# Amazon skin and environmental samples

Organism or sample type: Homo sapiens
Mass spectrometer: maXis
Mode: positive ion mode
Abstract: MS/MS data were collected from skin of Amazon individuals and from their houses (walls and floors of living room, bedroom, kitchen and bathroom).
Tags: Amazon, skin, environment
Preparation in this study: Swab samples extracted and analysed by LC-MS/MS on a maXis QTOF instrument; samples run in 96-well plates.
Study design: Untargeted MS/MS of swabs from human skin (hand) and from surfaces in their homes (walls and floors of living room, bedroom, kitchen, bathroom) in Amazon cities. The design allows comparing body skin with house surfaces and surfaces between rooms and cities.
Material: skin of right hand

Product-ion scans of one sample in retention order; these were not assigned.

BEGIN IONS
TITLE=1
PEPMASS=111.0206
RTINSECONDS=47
77.9974 372
82.9953 120
87.0030 999
88.0264 300
90.0185 173
90.9109 64
97.0333 210
99.0119 541
100.0084 53
END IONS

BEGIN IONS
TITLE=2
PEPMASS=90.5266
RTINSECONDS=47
79.0163 999
85.0876 324
88.0214 523
88.5401 489
90.5239 262
END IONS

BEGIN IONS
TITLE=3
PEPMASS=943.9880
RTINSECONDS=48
151.0746 105
207.1183 93
211.0970 68
249.1765 89
265.1501 124
271.2022 74
289.1663 65
289.1934 60
306.1740 82
350.1028 72
367.1945 77
370.7727 110
385.8447 128
425.2359 74
504.4067 102
543.3554 79
548.8840 100
585.3146 35
606.3652 82
618.1119 53
636.9815 88
649.7695 68
679.3544 51
684.3796 67
693.2968 61
696.8294 53
730.7244 96
744.1020 40
800.9627 51
837.1178 39
909.9443 70
931.4007 61
938.1049 70
943.9898 999
END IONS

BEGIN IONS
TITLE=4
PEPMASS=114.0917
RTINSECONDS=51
110.9738 83
114.0910 999
END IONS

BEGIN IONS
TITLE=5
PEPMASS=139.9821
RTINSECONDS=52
82.0291 183
82.0778 118
95.0456 176
95.0921 45
98.9555 131
115.9670 170
116.9670 160
117.9709 253
121.0264 189
121.0410 183
122.0247 215
122.9664 144
126.9617 202
139.9832 999
END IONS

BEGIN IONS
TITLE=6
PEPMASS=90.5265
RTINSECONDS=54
79.0167 479
88.0239 999
88.5270 617
END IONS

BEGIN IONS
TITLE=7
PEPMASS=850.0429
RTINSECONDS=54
161.1002 141
173.9927 120
198.0975 103
201.1253 143
212.1236 185
259.9445 108
267.1381 152
291.9247 127
297.1859 152
320.9336 110
328.9789 103
340.9676 103
348.0857 122
350.0096 211
359.9542 185
417.9576 150
444.6718 131
451.9329 122
467.9808 148
474.0168 138
495.9057 103
529.2764 108
543.9509 143
563.9981 120
564.9522 110
627.0206 108
655.9714 115
675.9625 375
676.8331 108
737.7758 110
784.0107 115
784.1721 108
807.8641 115
807.9966 999
808.9907 225
850.0418 239
END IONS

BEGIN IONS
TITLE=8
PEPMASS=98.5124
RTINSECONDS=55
88.0283 999
END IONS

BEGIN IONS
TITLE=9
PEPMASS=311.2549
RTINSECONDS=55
109.0699 113
111.1183 153
113.1287 135
138.0274 205
151.8673 113
155.1086 98
163.0059 120
172.0967 125
176.1523 130
182.8966 90
193.9918 145
203.1463 120
205.9469 140
209.1231 133
232.0972 103
232.1881 170
233.0006 105
234.9834 138
242.9954 108
244.0223 115
246.8659 38
251.1291 130
267.1642 83
267.1870 48
275.1947 68
276.1552 133
277.1803 93
293.2033 93
293.2408 90
300.2337 55
309.1983 110
311.2550 999
END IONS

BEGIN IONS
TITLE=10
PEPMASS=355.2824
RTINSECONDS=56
145.0562 85
165.0913 175
177.1114 166
185.1349 103
215.0903 163
231.0958 185
231.1351 194
243.1597 132
249.0667 128
259.0990 135
268.0586 103
288.1092 132
297.2408 182
314.2060 113
316.0376 150
316.0765 85
318.1440 216
319.2193 153
353.0850 122
353.1858 169
355.2826 999
END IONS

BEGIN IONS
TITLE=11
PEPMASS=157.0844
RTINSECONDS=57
97.0269 333
106.9912 172
114.0546 362
116.9776 379
121.1008 115
125.0063 299
139.9657 184
142.9901 333
157.0860 999
END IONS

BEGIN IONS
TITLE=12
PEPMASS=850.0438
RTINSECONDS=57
135.0793 131
207.1040 142
216.9223 118
221.1059 118
265.0077 158
289.9444 124
299.9261 133
319.9301 106
320.9087 138
340.2962 120
348.9728 111
359.9467 264
363.2356 102
369.7666 138
455.2695 106
474.3243 127
501.0012 122
507.9267 102
519.9284 122
548.6465 136
581.3628 163
583.9638 108
584.9490 122
631.8989 104
635.9713 108
675.9736 203
676.9884 149
721.1844 115
724.1131 120
756.6546 108
790.2131 106
801.1146 118
807.9936 999
808.1933 131
809.0418 120
850.0337 179
END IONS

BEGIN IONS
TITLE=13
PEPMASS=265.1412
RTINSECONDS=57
97.9652 201
114.0928 324
116.9604 252
123.1197 227
131.0888 278
147.0937 340
151.1528 237
167.1077 211
181.0515 201
183.1682 288
184.9510 108
189.1217 268
198.0500 216
206.0839 263
207.0640 304
209.1173 258
219.1327 252
223.0821 129
243.0636 304
247.1314 288
249.1106 201
249.2643 304
265.1385 999
END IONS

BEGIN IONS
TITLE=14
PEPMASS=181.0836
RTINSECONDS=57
95.1115 439
95.9724 275
97.9711 338
111.9666 291
113.9633 534
123.0469 375
125.0571 317
126.0464 360
131.9735 243
139.9633 196
141.9594 904
149.0241 338
157.9799 312
157.9965 354
159.9685 470
162.9957 259
163.0363 196
163.1277 238
164.0431 344
164.1068 296
165.0954 518
168.0471 396
181.0805 999
END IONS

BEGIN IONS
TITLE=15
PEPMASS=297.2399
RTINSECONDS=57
89.0589 169
95.0844 136
97.0994 125
98.9852 194
103.0774 178
107.0899 142
117.0894 161
127.1470 122
128.9918 150
149.1309 178
167.9826 244
175.0590 194
182.9073 122
183.0929 147
209.1978 180
210.0642 180
221.2272 161
227.0308 150
231.9791 191
237.1062 130
239.0633 136
239.0909 178
239.1247 150
239.2378 347
244.8832 139
257.2477 999
258.2488 197
262.9920 130
272.8843 183
272.9106 133
275.0562 172
276.2576 133
278.1808 139
279.2130 125
281.1363 153
297.2368 430
END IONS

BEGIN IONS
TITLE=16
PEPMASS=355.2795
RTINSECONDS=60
140.0598 97
145.0585 91
168.1037 95
177.0743 62
179.0401 91
192.1134 84
211.1085 144
215.0698 197
222.1151 99
232.1062 157
235.0839 128
249.0540 126
256.8637 130
258.0216 62
263.0177 53
286.0644 73
295.1902 139
298.2390 60
302.0103 66
307.2985 77
310.2084 73
313.3009 108
318.0623 113
319.6634 40
324.0074 66
325.1678 75
331.2184 130
334.1519 86
335.0756 104
347.6889 13
355.2773 999
END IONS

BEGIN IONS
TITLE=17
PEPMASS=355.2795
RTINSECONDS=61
137.1342 117
150.9695 169
156.0956 169
157.0932 120
161.0069 120
161.1153 104
164.8921 106
173.0447 150
181.0434 147
216.8666 128
237.1092 128
267.9218 123
275.0429 76
286.0746 175
287.0404 120
294.1845 115
297.1791 65
297.2375 156
298.0880 76
303.0373 104
312.8542 98
314.8618 44
315.1723 35
353.2231 109
353.4062 85
355.2789 999
END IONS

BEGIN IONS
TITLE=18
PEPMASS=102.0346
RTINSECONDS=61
79.0180 274
84.9620 270
86.0272 312
88.0244 999
88.0675 55
102.0345 295
END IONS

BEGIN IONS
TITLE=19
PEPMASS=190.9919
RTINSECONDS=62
84.9611 330
87.0486 440
100.0741 448
108.9443 401
118.0465 354
121.9709 818
122.9741 322
125.9852 826
127.1111 448
130.0878 913
132.1448 173
144.0618 433
145.0203 535
146.9708 173
148.9634 503
149.9657 999
150.9622 417
153.1218 503
155.1093 511
165.0785 425
167.9784 692
168.9875 669
172.9610 315
174.0740 433
177.0823 480
179.1173 488
190.9909 385
END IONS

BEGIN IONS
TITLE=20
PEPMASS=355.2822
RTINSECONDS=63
83.0189 126
105.0711 315
109.0637 257
123.1219 354
124.1210 155
141.0946 189
145.0490 310
146.0468 262
173.1363 252
175.1564 296
178.0864 296
195.1482 252
207.0482 213
212.0484 82
231.2136 150
251.9742 97
267.1577 398
287.1179 68
295.1469 170
297.2614 291
299.9823 296
300.0167 34
309.1484 126
314.2166 354
328.1646 116
332.8160 165
332.9357 179
355.2813 999
END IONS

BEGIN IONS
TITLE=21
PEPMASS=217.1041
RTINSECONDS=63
97.0994 189
99.0821 213
119.0856 173
121.0614 144
125.0619 305
128.9869 369
133.0124 249
146.1140 24
156.9636 193
157.0857 205
158.0764 241
158.0939 305
159.0979 152
175.9334 136
176.9299 365
177.1644 213
179.2131 72
183.0983 197
185.9310 140
193.0349 148
193.9807 189
194.1414 52
194.9489 245
201.0070 132
201.1649 173
217.1034 999
END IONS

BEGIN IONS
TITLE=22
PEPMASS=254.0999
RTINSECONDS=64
83.0207 274
87.0462 263
95.0860 291
97.1033 247
99.1158 209
101.0637 395
111.0848 241
111.1183 176
115.0035 390
115.0355 225
121.1052 384
133.0858 247
159.0202 220
161.9492 220
163.1176 269
163.1467 313
172.0980 648
173.0997 346
183.0149 461
186.1182 307
193.0129 274
193.0792 187
194.0805 368
195.0933 285
211.9616 247
217.1537 269
233.0492 241
234.0762 373
235.0231 214
236.8981 291
254.0993 999
END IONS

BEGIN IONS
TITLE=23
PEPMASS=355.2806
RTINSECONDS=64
130.1618 274
166.7944 21
173.0788 171
197.0887 209
219.0651 168
223.8578 130
239.1248 130
253.0040 41
253.9092 150
270.0478 188
273.0191 68
276.9984 157
278.9839 55
284.0808 144
286.8990 185
291.1542 205
293.1931 110
294.1778 215
295.2065 198
296.1884 175
297.2306 120
313.0794 137
313.2046 144
317.0209 243
321.1332 133
328.1539 116
330.9292 178
338.0446 140
353.1896 133
355.2837 999
END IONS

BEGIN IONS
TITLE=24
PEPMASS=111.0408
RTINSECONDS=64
87.0054 828
88.0217 999
99.0109 714
100.0343 956
101.1289 300
107.9599 414
END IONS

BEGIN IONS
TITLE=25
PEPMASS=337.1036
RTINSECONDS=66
80.9471 495
98.9872 348
116.9625 321
130.1595 278
133.0881 652
151.0933 704
156.9636 434
183.0821 356
189.0452 295
191.0568 382
198.0947 313
203.0641 434
205.1033 391
207.0125 495
209.1145 408
211.0479 426
219.0503 356
219.0974 460
235.1693 374
242.9706 452
248.9192 356
260.0663 513
277.1538 739
287.8629 434
289.1089 356
292.1048 539
297.0421 608
301.0507 304
311.1897 261
316.9430 382
319.2859 999
321.2792 113
322.0922 96
331.2202 278
335.1850 356
335.2213 278
END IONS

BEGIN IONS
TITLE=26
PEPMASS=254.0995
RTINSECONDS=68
101.0589 196
109.0658 372
111.1183 444
112.0781 477
131.0888 320
135.0793 313
155.0021 313
161.0119 281
161.1355 111
165.0044 398
169.1933 366
172.1025 385
194.9039 327
195.0898 229
207.8887 281
211.1432 261
218.9444 346
219.9368 411
225.2609 157
232.0336 307
236.1856 176
236.2070 353
236.9960 248
238.0469 340
239.1566 444
241.8841 170
241.9830 294
254.1006 999
END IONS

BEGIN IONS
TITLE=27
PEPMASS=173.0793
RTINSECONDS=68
84.9615 321
87.0481 382
93.0713 99
100.0780 401
108.9433 358
109.1031 308
113.0208 370
114.0886 351
132.0009 216
132.8863 314
137.9456 314
138.0437 407
144.9556 154
145.0179 395
150.0140 314
150.0695 240
155.0422 314
155.1084 999
155.9788 345
170.1099 542
173.0818 438
END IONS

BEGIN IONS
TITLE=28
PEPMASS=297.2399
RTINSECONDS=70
82.0724 210
89.0609 195
93.0712 188
95.0824 142
149.1357 174
149.9404 220
152.0535 185
167.0357 156
178.1685 224
183.1089 195
183.1735 142
194.9176 238
205.1915 103
209.1172 178
229.0812 359
237.1091 192
238.9279 206
238.9955 64
239.0877 124
239.2366 619
240.2449 160
243.0603 171
243.2153 167
245.0641 181
256.2332 160
256.9083 142
257.2471 999
258.2522 430
258.3123 128
260.0213 43
267.3005 114
268.1300 199
275.2605 210
289.2744 103
295.2150 192
297.2388 459
END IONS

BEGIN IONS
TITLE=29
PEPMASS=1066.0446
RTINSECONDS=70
145.0473 999
146.0491 124
271.0188 198
289.1391 177
391.9565 170
404.0970 152
567.9567 128
572.2763 177
613.9470 152
628.8388 131
670.3523 241
726.5864 152
733.8281 170
756.7690 198
789.9780 124
829.1068 188
849.4545 131
862.9037 223
872.0146 131
872.5489 184
893.2890 159
917.6843 128
918.6783 138
921.9995 131
943.9749 152
945.9758 181
946.4344 110
993.3809 138
1005.9271 120
1005.9764 177
1006.9677 251
1007.3904 135
1009.4232 145
1039.9524 128
1040.9504 174
1063.9622 110
END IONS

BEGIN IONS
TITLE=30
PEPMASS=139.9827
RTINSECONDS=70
82.0274 154
84.9611 154
91.0589 202
95.0475 117
95.0824 137
97.0652 114
97.9604 182
98.9536 114
99.0841 120
111.0491 131
113.9633 154
116.9674 176
121.0308 199
121.0723 176
121.9740 347
122.0851 37
126.9610 176
129.1183 17
138.0577 134
139.9812 999
END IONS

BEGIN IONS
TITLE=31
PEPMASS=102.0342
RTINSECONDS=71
75.0057 224
79.0188 650
84.9604 336
88.0252 999
97.0308 237
100.0343 363
END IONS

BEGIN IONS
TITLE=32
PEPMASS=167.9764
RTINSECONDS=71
91.0114 756
98.9567 999
113.0356 999
116.9646 662
117.0636 756
122.8463 473
124.0900 851
125.0596 203
125.9870 851
126.9508 675
132.0626 999
141.1229 729
143.9998 688
144.9604 621
148.9756 648
148.9925 662
149.0556 567
149.9680 648
150.9669 702
151.0794 783
153.0529 176
154.9922 635
158.9976 756
164.9968 608
END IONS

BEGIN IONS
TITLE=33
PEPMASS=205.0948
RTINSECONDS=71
98.9872 248
118.0696 502
125.0307 349
128.9895 349
130.0869 307
132.0923 290
137.9689 189
144.9939 420
145.0657 325
145.1064 349
146.0636 455
157.9964 367
159.0853 266
162.0681 325
163.0312 290
175.0906 372
177.2225 53
185.0673 331
187.1012 355
188.0704 999
189.0756 266
192.0418 278
205.0930 254
END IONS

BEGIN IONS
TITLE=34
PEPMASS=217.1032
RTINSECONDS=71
102.0546 294
126.0509 255
128.9534 379
138.0647 313
146.9973 372
154.9922 392
155.0665 333
157.0847 561
158.0840 340
161.0977 385
170.1177 124
172.0967 333
173.0813 712
177.9564 346
183.1036 418
186.0503 470
193.0073 150
194.9411 313
198.9687 359
207.0182 189
211.9586 300
217.1011 999
END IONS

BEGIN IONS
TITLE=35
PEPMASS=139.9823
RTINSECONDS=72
79.0180 170
80.9435 113
82.0292 108
95.0533 129
97.0641 147
97.9658 170
98.9521 160
99.9587 158
113.9633 88
116.0012 81
116.9671 310
121.0461 147
121.9739 192
123.0777 147
124.0169 158
126.9632 179
131.9689 102
139.9827 999
END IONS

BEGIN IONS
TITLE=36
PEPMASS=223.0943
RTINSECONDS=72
96.9858 35
109.0242 121
109.1156 69
112.1159 283
114.9438 162
120.0790 254
121.0526 266
125.0952 231
141.9365 121
141.9611 670
157.9789 300
163.0744 156
165.0529 271
173.0133 202
176.1048 294
183.0578 277
190.0688 341
191.0650 370
194.9926 219
195.1009 300
198.9939 254
200.9759 341
204.9382 266
206.0382 266
207.1440 693
223.0944 999
END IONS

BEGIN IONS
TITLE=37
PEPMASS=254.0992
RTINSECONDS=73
85.0985 359
87.0418 246
101.0609 485
125.1330 289
127.1470 324
149.1309 331
155.1011 120
155.1432 183
159.0202 302
165.1245 239
169.1002 274
171.8620 42
172.0936 999
173.0970 345
173.1284 380
175.1458 401
176.9315 310
182.0855 380
186.1045 345
193.0515 373
195.0992 535
195.1370 246
197.1250 232
207.0153 324
214.0623 232
215.0524 387
220.0725 120
227.9213 520
235.1327 345
239.0602 232
239.1432 310
254.0965 929
END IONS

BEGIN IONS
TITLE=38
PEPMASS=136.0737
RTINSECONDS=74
113.9633 999
END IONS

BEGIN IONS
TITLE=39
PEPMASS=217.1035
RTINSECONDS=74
95.0495 347
125.9862 640
126.0353 353
127.0685 341
133.0124 317
145.8474 206
163.0871 394
176.9791 311
183.1009 212
185.9337 253
198.0835 217
199.1313 294
200.1932 411
209.1259 347
217.1059 999
END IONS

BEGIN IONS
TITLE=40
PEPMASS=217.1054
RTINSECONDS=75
113.9676 196
115.9649 157
128.0296 336
133.9335 208
136.9225 132
142.0408 306
149.1310 191
155.0652 162
157.0085 204
157.0808 196
158.0849 489
165.0939 89
165.1680 166
171.1384 128
173.0866 276
176.9290 174
181.1211 140
183.1010 221
183.1952 94
190.0086 247
190.9910 234
191.1146 213
217.1027 999
END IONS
